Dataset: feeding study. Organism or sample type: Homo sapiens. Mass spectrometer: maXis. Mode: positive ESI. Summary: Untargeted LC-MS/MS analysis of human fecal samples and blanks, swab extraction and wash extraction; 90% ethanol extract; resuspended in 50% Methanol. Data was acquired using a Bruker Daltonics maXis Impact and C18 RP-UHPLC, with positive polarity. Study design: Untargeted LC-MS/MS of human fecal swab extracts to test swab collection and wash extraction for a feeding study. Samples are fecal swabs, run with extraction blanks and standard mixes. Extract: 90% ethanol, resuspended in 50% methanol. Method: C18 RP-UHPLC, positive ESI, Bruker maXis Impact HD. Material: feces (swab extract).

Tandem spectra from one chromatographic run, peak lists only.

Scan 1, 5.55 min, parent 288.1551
1) 79.054 4
2) 97.064 9
3) 101.059 4
4) 102.054 4
5) 105.068 6
6) 109.063 7
7) 109.100 4
8) 113.058 6
9) 117.064 4
10) 121.097 4
11) 123.078 8
12) 135.042 100
13) 136.045 7
14) 138.088 26
15) 139.003 6
16) 143.045 5
17) 145.099 5
18) 159.113 4
19) 171.034 8
20) 201.051 17
21) 227.200 6
22) 288.152 26

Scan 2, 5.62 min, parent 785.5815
1) 135.114 3
2) 161.130 4
3) 215.175 3
4) 221.151 2
5) 247.167 3
6) 309.254 12
7) 310.256 4
8) 321.253 3
9) 337.249 4
10) 339.264 14
11) 340.267 4
12) 355.259 23
13) 356.263 6
14) 357.275 100
15) 358.278 30
16) 359.282 4
17) 373.269 33
18) 374.274 8
19) 375.283 8
20) 376.288 4
21) 391.279 16
22) 392.283 5

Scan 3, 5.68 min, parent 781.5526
1) 137.056 2
2) 145.099 4
3) 149.132 2
4) 215.177 5
5) 237.108 2
6) 245.149 3
7) 259.167 2
8) 309.255 52
9) 310.259 14
10) 311.265 2
11) 319.238 2
12) 327.265 3
13) 337.249 22
14) 338.254 4
15) 355.260 87
16) 356.264 21
17) 357.271 6
18) 373.270 100
19) 374.273 29
20) 375.275 4
21) 391.280 36
22) 392.283 11

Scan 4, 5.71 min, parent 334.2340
1) 79.053 1
2) 81.068 1
3) 86.095 27
4) 87.098 1
5) 97.063 1
6) 101.062 1
7) 107.084 1
8) 112.075 3
9) 121.101 1
10) 123.043 29
11) 123.080 2
12) 124.046 2
13) 137.058 1
14) 139.113 1
15) 145.100 1
16) 154.123 1
17) 159.116 1
18) 163.073 1
19) 169.098 1
20) 224.198 2
21) 249.142 1
22) 334.234 100

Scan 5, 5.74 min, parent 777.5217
1) 123.042 21
2) 123.082 13
3) 137.055 14
4) 181.082 17
5) 195.099 12
6) 197.075 12
7) 255.115 11
8) 309.256 32
9) 310.258 12
10) 325.249 30
11) 337.249 17
12) 353.246 16
13) 355.260 87
14) 371.177 10
15) 371.255 100
16) 372.260 16
17) 373.270 95
18) 374.271 15
19) 385.185 22
20) 389.265 13
21) 391.279 31
22) 437.194 32

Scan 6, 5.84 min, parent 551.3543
1) 97.064 2
2) 121.088 2
3) 123.079 2
4) 124.075 7
5) 126.089 2
6) 134.097 3
7) 136.111 56
8) 137.114 7
9) 180.101 100
10) 181.103 12
11) 197.077 2
12) 237.107 2
13) 259.179 44
14) 260.182 6
15) 299.174 3
16) 300.179 5
17) 301.188 9
18) 303.169 2
19) 305.184 4
20) 426.271 12
21) 427.273 3
22) 549.365 4

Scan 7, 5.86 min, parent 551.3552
1) 121.101 3
2) 123.080 5
3) 124.075 5
4) 126.089 4
5) 134.095 5
6) 136.111 52
7) 137.056 4
8) 137.114 7
9) 180.100 100
10) 181.103 12
11) 193.080 3
12) 209.074 4
13) 251.125 6
14) 259.179 40
15) 260.180 6
16) 300.177 6
17) 301.188 7
18) 305.184 7
19) 309.130 3
20) 426.273 12
21) 427.275 4
22) 549.349 7

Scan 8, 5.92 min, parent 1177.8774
1) 339.267 6
2) 340.270 2
3) 357.277 100
4) 358.280 26
5) 359.283 3
6) 375.287 17
7) 376.290 4
8) 393.297 2
9) 767.577 2
10) 768.578 1
11) 785.586 12
12) 786.591 7
13) 787.594 2

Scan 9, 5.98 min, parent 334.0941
1) 77.039 1
2) 105.033 43
3) 106.035 3
4) 149.059 100
5) 150.062 11
6) 151.065 1
7) 160.990 4
8) 178.999 5
9) 197.010 5
10) 215.020 3

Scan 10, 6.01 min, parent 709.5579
1) 115.074 3
2) 123.041 5
3) 137.056 3
4) 149.059 100
5) 150.063 13
6) 155.104 4
7) 179.142 3
8) 193.081 4
9) 209.078 4
10) 237.109 3
11) 245.225 6
12) 263.235 8
13) 281.245 15
14) 299.259 8
15) 337.105 11
16) 339.264 4
17) 357.276 30
18) 358.280 8
19) 393.192 3
20) 395.164 3
21) 397.181 6
22) 399.193 3

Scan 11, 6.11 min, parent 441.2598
1) 95.084 4
2) 98.984 35
3) 109.100 10
4) 119.084 4
5) 121.100 9
6) 123.041 13
7) 123.079 8
8) 133.101 9
9) 135.116 4
10) 137.057 5
11) 149.096 6
12) 155.010 100
13) 173.022 5
14) 181.081 5
15) 195.098 5
16) 215.181 4
17) 223.095 4
18) 229.047 4
19) 237.109 7
20) 267.121 4
21) 295.155 4
22) 373.222 5

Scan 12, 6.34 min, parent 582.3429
1) 123.042 29
2) 123.080 23
3) 137.057 16
4) 162.055 100
5) 163.059 15
6) 181.085 11
7) 190.050 31
8) 193.085 14
9) 195.100 19
10) 197.078 15
11) 208.060 55
12) 209.080 29
13) 237.107 12
14) 267.123 10
15) 279.122 11
16) 295.117 17
17) 295.154 15
18) 297.128 11
19) 309.164 11
20) 323.148 14
21) 357.280 22
22) 579.425 11

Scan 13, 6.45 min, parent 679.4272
1) 123.041 7
2) 123.081 6
3) 125.098 4
4) 137.058 4
5) 181.084 5
6) 193.123 3
7) 195.103 4
8) 197.080 5
9) 209.080 6
10) 211.095 4
11) 249.111 4
12) 267.126 4
13) 293.136 4
14) 311.148 4
15) 335.187 4
16) 337.111 6
17) 337.165 5
18) 339.147 4
19) 341.161 6
20) 365.137 15
21) 621.420 4
22) 679.427 100

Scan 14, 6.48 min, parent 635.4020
1) 95.086 7
2) 97.066 7
3) 111.080 7
4) 123.041 14
5) 123.080 10
6) 142.088 11
7) 154.088 13
8) 181.083 8
9) 197.080 9
10) 209.077 9
11) 237.113 14
12) 293.135 8
13) 293.174 8
14) 295.113 7
15) 295.150 10
16) 323.146 8
17) 329.159 13
18) 335.182 8
19) 337.162 7
20) 341.159 8
21) 365.139 19
22) 635.403 100

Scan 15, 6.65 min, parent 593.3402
1) 123.042 6
2) 123.082 5
3) 133.088 6
4) 177.110 4
5) 179.071 3
6) 180.104 33
7) 193.084 4
8) 249.114 4
9) 251.127 5
10) 253.144 6
11) 267.121 4
12) 295.119 3
13) 295.155 4
14) 301.158 100
15) 302.162 15
16) 303.166 4
17) 365.140 45
18) 366.144 7
19) 466.243 4
20) 591.310 4
21) 591.413 23
22) 593.343 4

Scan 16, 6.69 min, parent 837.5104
1) 113.061 4
2) 115.076 4
3) 123.044 10
4) 123.081 5
5) 137.060 7
6) 177.114 4
7) 181.084 6
8) 193.084 4
9) 197.080 8
10) 209.080 6
11) 239.129 5
12) 247.209 5
13) 251.127 5
14) 255.124 9
15) 283.121 4
16) 295.156 4
17) 341.164 4
18) 403.199 6
19) 431.193 4
20) 459.231 5
21) 835.427 5
22) 837.509 100

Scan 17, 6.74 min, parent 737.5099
1) 89.062 1
2) 123.043 1
3) 123.081 1
4) 133.087 1
5) 137.058 1
6) 137.096 1
7) 177.115 1
8) 181.085 1
9) 195.104 1
10) 197.081 1
11) 209.081 1
12) 223.096 1
13) 237.115 1
14) 359.297 2
15) 365.139 1
16) 395.212 1
17) 407.204 1
18) 734.422 1
19) 735.436 1
20) 735.491 1
21) 735.929 1
22) 737.510 100

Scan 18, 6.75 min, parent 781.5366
1) 123.042 2
2) 133.088 1
3) 137.060 1
4) 139.077 1
5) 169.086 1
6) 181.088 1
7) 193.085 1
8) 195.102 1
9) 197.079 1
10) 209.082 1
11) 235.133 1
12) 237.113 1
13) 253.107 1
14) 267.124 1
15) 311.153 1
16) 403.198 1
17) 441.210 1
18) 749.956 1
19) 779.429 1
20) 779.467 1
21) 779.956 1
22) 781.537 100

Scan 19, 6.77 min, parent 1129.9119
1) 135.118 2
2) 149.134 3
3) 163.149 2
4) 169.124 3
5) 177.165 2
6) 191.181 2
7) 195.140 3
8) 209.156 2
9) 223.171 3
10) 235.172 1
11) 237.187 2
12) 245.229 2
13) 249.188 3
14) 263.203 3
15) 277.218 2
16) 323.276 5
17) 341.287 14
18) 342.290 4
19) 359.298 100
20) 360.301 27
21) 361.305 4
22) 699.578 2

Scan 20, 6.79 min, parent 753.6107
1) 95.086 4
2) 109.101 4
3) 135.118 9
4) 149.134 12
5) 163.150 9
6) 177.165 8
7) 181.123 5
8) 195.140 13
9) 209.156 6
10) 223.171 5
11) 231.214 4
12) 235.171 4
13) 245.228 4
14) 249.187 11
15) 263.203 8
16) 323.276 13
17) 324.281 4
18) 341.288 17
19) 342.292 5
20) 359.298 100
21) 360.302 29
22) 361.306 4

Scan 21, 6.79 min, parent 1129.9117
1) 135.118 2
2) 149.134 4
3) 151.149 2
4) 163.150 3
5) 169.123 2
6) 177.166 2
7) 191.182 2
8) 195.140 3
9) 209.155 2
10) 223.171 2
11) 237.187 2
12) 245.230 2
13) 249.188 3
14) 263.202 2
15) 277.220 3
16) 323.276 6
17) 341.288 14
18) 342.293 3
19) 359.298 100
20) 360.302 24
21) 361.304 4
22) 699.577 2

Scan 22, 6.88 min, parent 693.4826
1) 103.040 3
2) 123.043 2
3) 123.081 1
4) 137.059 2
5) 195.102 1
6) 197.083 1
7) 209.080 2
8) 223.098 2
9) 235.133 1
10) 253.110 1
11) 255.122 2
12) 267.124 1
13) 281.102 1
14) 281.138 1
15) 291.234 2
16) 319.227 3
17) 329.158 1
18) 397.188 1
19) 690.427 2
20) 690.922 1
21) 691.431 2
22) 693.482 100

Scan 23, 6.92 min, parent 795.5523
1) 97.066 1
2) 123.044 1
3) 123.082 1
4) 133.087 1
5) 137.058 2
6) 179.068 1
7) 181.086 1
8) 193.085 1
9) 195.103 1
10) 197.081 2
11) 211.098 1
12) 223.096 1
13) 237.110 1
14) 267.122 1
15) 293.139 1
16) 357.161 1
17) 381.192 1
18) 397.187 1
19) 463.298 1
20) 793.438 1
21) 793.525 2
22) 795.552 100

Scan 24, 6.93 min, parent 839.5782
1) 123.043 2
2) 123.082 1
3) 133.088 1
4) 137.059 1
5) 164.083 1
6) 177.113 1
7) 193.087 1
8) 195.098 1
9) 197.083 1
10) 209.079 1
11) 211.097 2
12) 237.111 1
13) 255.124 1
14) 351.179 1
15) 367.180 1
16) 395.209 1
17) 412.286 1
18) 455.235 1
19) 457.244 1
20) 837.453 1
21) 837.536 1
22) 839.579 100

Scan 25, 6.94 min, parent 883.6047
1) 89.061 1
2) 97.068 1
3) 123.044 1
4) 123.081 1
5) 133.087 1
6) 137.058 1
7) 165.091 1
8) 177.116 1
9) 179.107 1
10) 181.085 1
11) 195.101 1
12) 197.079 1
13) 211.096 1
14) 237.109 1
15) 251.130 1
16) 253.110 1
17) 381.202 1
18) 880.657 1
19) 881.584 1
20) 883.605 100

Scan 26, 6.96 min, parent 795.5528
1) 123.042 1
2) 133.086 1
3) 155.012 1
4) 173.023 1
5) 229.052 1
6) 495.312 1
7) 793.528 1
8) 795.552 100

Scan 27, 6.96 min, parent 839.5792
1) 123.043 1
2) 123.081 1
3) 133.087 1
4) 195.099 1
5) 197.081 1
6) 839.578 100

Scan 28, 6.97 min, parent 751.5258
1) 123.042 1
2) 123.082 1
3) 209.081 1
4) 749.509 1
5) 751.526 100

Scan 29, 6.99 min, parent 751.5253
1) 751.525 100

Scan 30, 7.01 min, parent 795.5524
1) 795.552 100

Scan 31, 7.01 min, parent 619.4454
1) 477.993 1
2) 540.012 2
3) 617.431 1
4) 619.446 100

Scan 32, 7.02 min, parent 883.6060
1) 89.061 1
2) 123.041 1
3) 123.081 1
4) 133.087 1
5) 137.059 1
6) 197.080 1
7) 237.111 1
8) 751.531 1
9) 883.607 100

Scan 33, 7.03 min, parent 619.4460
1) 477.994 1
2) 540.014 1
3) 619.446 100

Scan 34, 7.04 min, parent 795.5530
1) 795.553 100

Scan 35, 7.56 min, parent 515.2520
1) 97.067 39
2) 121.102 59
3) 123.042 100
4) 123.082 89
5) 135.079 47
6) 137.059 68
7) 169.089 40
8) 179.069 63
9) 179.108 42
10) 181.085 88
11) 193.084 63
12) 195.101 73
13) 197.079 84
14) 209.081 76
15) 221.118 40
16) 237.111 78
17) 253.111 52
18) 255.123 46
19) 267.121 63
20) 271.121 54
21) 325.167 44
22) 513.369 40

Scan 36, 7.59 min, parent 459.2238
1) 121.065 7
2) 121.103 7
3) 123.042 15
4) 123.081 12
5) 137.059 9
6) 137.097 6
7) 139.075 4
8) 161.132 4
9) 165.093 6
10) 179.071 5
11) 183.063 9
12) 193.087 6
13) 195.100 7
14) 197.081 11
15) 209.080 5
16) 237.113 7
17) 255.122 8
18) 269.139 4
19) 271.117 4
20) 325.166 5
21) 329.161 5
22) 457.355 100

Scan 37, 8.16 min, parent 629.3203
1) 123.043 96
2) 123.082 46
3) 137.058 68
4) 181.086 57
5) 193.083 50
6) 195.101 61
7) 197.079 91
8) 209.080 79
9) 210.084 37
10) 223.097 57
11) 237.111 92
12) 251.092 44
13) 251.130 43
14) 253.140 46
15) 255.122 80
16) 267.123 39
17) 295.154 64
18) 307.158 45
19) 323.152 74
20) 329.161 100
21) 341.161 53
22) 627.448 38

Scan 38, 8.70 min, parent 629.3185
1) 123.042 100
2) 123.081 34
3) 137.058 45
4) 177.090 24
5) 179.106 23
6) 181.086 36
7) 183.065 23
8) 193.086 29
9) 197.078 61
10) 209.080 54
11) 237.109 33
12) 251.127 25
13) 255.121 44
14) 283.116 21
15) 295.153 27
16) 309.170 21
17) 323.150 28
18) 325.167 25
19) 327.144 29
20) 329.158 55
21) 341.158 25
22) 343.173 21

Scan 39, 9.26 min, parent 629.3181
1) 123.042 73
2) 123.081 45
3) 137.058 66
4) 139.073 31
5) 181.085 60
6) 195.102 42
7) 197.080 53
8) 209.081 44
9) 223.096 41
10) 235.132 35
11) 237.112 50
12) 251.126 36
13) 255.122 90
14) 295.154 36
15) 311.150 41
16) 313.164 35
17) 323.149 42
18) 325.166 41
19) 327.141 33
20) 329.159 100
21) 341.158 54
22) 369.188 33

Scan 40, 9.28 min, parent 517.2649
1) 97.065 17
2) 123.042 75
3) 123.080 38
4) 137.058 37
5) 139.075 17
6) 179.069 18
7) 181.084 37
8) 183.062 17
9) 193.084 19
10) 195.102 25
11) 197.080 29
12) 209.079 18
13) 237.111 42
14) 251.127 18
15) 255.122 34
16) 267.121 22
17) 311.147 18
18) 329.154 20
19) 515.248 18
20) 515.292 17
21) 515.366 29
22) 515.444 100

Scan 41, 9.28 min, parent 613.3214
1) 123.042 100
2) 123.082 48
3) 137.058 67
4) 179.107 36
5) 181.084 69
6) 183.063 36
7) 193.084 43
8) 195.100 62
9) 197.080 56
10) 209.078 51
11) 223.096 42
12) 237.112 69
13) 251.127 35
14) 253.105 36
15) 255.122 36
16) 265.106 35
17) 295.152 65
18) 311.147 57
19) 313.163 38
20) 323.148 42
21) 329.161 51
22) 341.162 55

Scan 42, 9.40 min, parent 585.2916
1) 123.042 100
2) 123.080 32
3) 137.058 46
4) 179.069 28
5) 179.105 28
6) 181.086 52
7) 195.100 58
8) 197.080 44
9) 209.079 59
10) 223.096 40
11) 237.110 46
12) 251.128 35
13) 255.122 36
14) 267.122 39
15) 279.122 29
16) 295.153 44
17) 297.132 33
18) 311.150 35
19) 313.166 31
20) 323.148 37
21) 329.160 64
22) 341.156 33

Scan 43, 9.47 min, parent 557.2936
1) 97.066 30
2) 123.041 100
3) 123.080 52
4) 137.057 64
5) 139.076 28
6) 165.054 31
7) 179.070 29
8) 181.084 84
9) 193.085 46
10) 195.101 44
11) 197.078 41
12) 209.080 44
13) 211.096 26
14) 223.095 29
15) 237.109 70
16) 255.123 46
17) 267.123 40
18) 295.154 37
19) 311.147 48
20) 329.160 33
21) 555.285 32
22) 555.436 28

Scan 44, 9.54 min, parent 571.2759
1) 97.065 25
2) 123.042 100
3) 123.081 51
4) 137.059 39
5) 163.074 30
6) 179.070 27
7) 181.085 53
8) 193.085 28
9) 195.100 39
10) 197.079 40
11) 209.080 54
12) 235.132 28
13) 237.111 65
14) 253.106 26
15) 255.123 35
16) 267.120 44
17) 295.152 33
18) 311.148 52
19) 325.164 28
20) 327.143 29
21) 329.160 52
22) 569.295 32

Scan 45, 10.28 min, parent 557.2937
1) 97.065 51
2) 99.044 33
3) 109.101 49
4) 121.101 31
5) 123.041 85
6) 123.082 100
7) 124.088 55
8) 139.075 43
9) 177.089 39
10) 181.085 31
11) 193.082 32
12) 195.100 56
13) 197.079 46
14) 209.079 48
15) 237.113 65
16) 255.123 36
17) 295.151 59
18) 297.133 29
19) 311.150 37
20) 329.162 31
21) 555.281 42
22) 557.298 39

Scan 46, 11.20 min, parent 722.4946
1) 97.065 5
2) 123.081 4
3) 179.106 4
4) 197.079 4
5) 311.145 4
6) 403.195 3
7) 439.205 16
8) 440.208 4
9) 495.268 87
10) 496.271 31
11) 497.270 7
12) 551.332 100
13) 552.335 34
14) 553.339 6
15) 607.394 94
16) 608.399 36
17) 609.401 7
18) 663.456 66
19) 664.458 27
20) 665.464 6
21) 685.437 16
22) 686.443 6

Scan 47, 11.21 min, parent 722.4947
1) 97.065 4
2) 99.044 3
3) 123.041 4
4) 123.080 6
5) 137.095 3
6) 197.080 3
7) 237.111 3
8) 439.207 17
9) 440.208 4
10) 495.269 86
11) 496.272 29
12) 497.279 4
13) 551.332 100
14) 552.334 33
15) 553.339 7
16) 607.394 88
17) 608.395 39
18) 609.403 7
19) 663.458 59
20) 664.458 21
21) 665.465 5
22) 685.437 12

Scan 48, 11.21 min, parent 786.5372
1) 115.076 5
2) 117.090 5
3) 123.042 7
4) 123.080 4
5) 124.087 100
6) 125.088 9
7) 193.085 4
8) 195.102 5
9) 197.078 7
10) 223.096 4
11) 267.123 5
12) 295.153 4
13) 439.199 5
14) 495.269 38
15) 496.270 14
16) 551.331 48
17) 552.333 12
18) 607.395 53
19) 608.397 22
20) 663.457 36
21) 664.461 19
22) 665.465 9

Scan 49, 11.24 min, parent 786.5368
1) 113.058 5
2) 122.098 8
3) 123.081 8
4) 124.087 100
5) 125.060 4
6) 125.086 8
7) 179.106 5
8) 181.084 5
9) 223.097 5
10) 255.121 5
11) 295.152 5
12) 439.203 7
13) 483.253 5
14) 495.268 32
15) 496.273 14
16) 551.332 53
17) 552.334 16
18) 607.393 59
19) 608.398 24
20) 663.455 30
21) 664.459 19
22) 665.459 6

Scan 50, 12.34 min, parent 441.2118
1) 123.042 57
2) 137.058 22
3) 151.072 22
4) 163.073 21
5) 164.081 17
6) 177.090 21
7) 179.068 18
8) 179.105 27
9) 181.084 26
10) 193.083 30
11) 195.100 24
12) 197.076 23
13) 209.078 36
14) 223.094 50
15) 235.131 17
16) 237.111 100
17) 251.123 18
18) 253.140 18
19) 255.122 28
20) 295.154 28
21) 439.231 33
22) 441.210 18

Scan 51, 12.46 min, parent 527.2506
1) 121.062 22
2) 123.042 100
3) 137.058 36
4) 165.053 19
5) 179.106 27
6) 181.085 49
7) 193.084 29
8) 195.102 20
9) 197.079 27
10) 209.079 71
11) 223.095 58
12) 235.132 22
13) 237.110 33
14) 255.123 37
15) 265.107 22
16) 267.122 33
17) 281.137 31
18) 295.149 20
19) 311.148 22
20) 323.147 20
21) 525.284 28
22) 527.258 27

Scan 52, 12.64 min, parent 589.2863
1) 123.042 30
2) 137.058 19
3) 177.090 10
4) 181.083 22
5) 183.063 10
6) 195.101 14
7) 197.079 21
8) 209.080 12
9) 211.095 12
10) 251.127 7
11) 255.121 21
12) 269.137 9
13) 271.118 12
14) 283.117 9
15) 311.148 7
16) 329.163 24
17) 341.161 8
18) 587.300 7
19) 587.399 7
20) 587.430 9
21) 587.551 100
22) 589.289 8

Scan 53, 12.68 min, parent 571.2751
1) 123.042 100
2) 137.056 49
3) 181.085 60
4) 193.084 34
5) 195.099 39
6) 197.078 45
7) 209.080 50
8) 211.094 24
9) 223.097 21
10) 237.111 55
11) 253.104 32
12) 255.119 49
13) 267.120 35
14) 269.137 22
15) 283.118 23
16) 295.153 34
17) 309.132 21
18) 309.166 22
19) 311.146 31
20) 325.163 30
21) 329.161 46
22) 569.294 24

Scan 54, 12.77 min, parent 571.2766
1) 123.042 100
2) 137.058 50
3) 179.067 31
4) 181.084 54
5) 193.083 25
6) 195.099 39
7) 197.080 44
8) 209.079 47
9) 211.096 26
10) 223.094 32
11) 235.133 21
12) 237.110 42
13) 251.125 24
14) 253.105 20
15) 255.120 35
16) 295.154 21
17) 309.133 26
18) 311.146 28
19) 313.168 21
20) 325.164 32
21) 329.156 43
22) 569.294 20

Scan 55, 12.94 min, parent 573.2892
1) 123.042 92
2) 137.058 31
3) 165.053 25
4) 177.088 34
5) 179.069 33
6) 181.085 91
7) 183.061 35
8) 193.083 33
9) 195.100 53
10) 197.079 59
11) 209.079 70
12) 221.114 25
13) 223.096 28
14) 237.112 51
15) 253.103 25
16) 255.122 76
17) 295.152 25
18) 311.145 37
19) 329.160 100
20) 571.309 26
21) 571.481 29
22) 573.291 31

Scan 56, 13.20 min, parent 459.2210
1) 123.041 100
2) 137.057 68
3) 139.075 26
4) 165.052 27
5) 179.069 29
6) 181.084 71
7) 183.064 40
8) 193.084 21
9) 195.101 38
10) 197.080 74
11) 209.079 31
12) 211.096 30
13) 213.107 30
14) 237.111 30
15) 253.104 22
16) 253.139 18
17) 255.121 75
18) 267.121 28
19) 269.137 47
20) 325.162 28
21) 329.155 22
22) 457.273 36
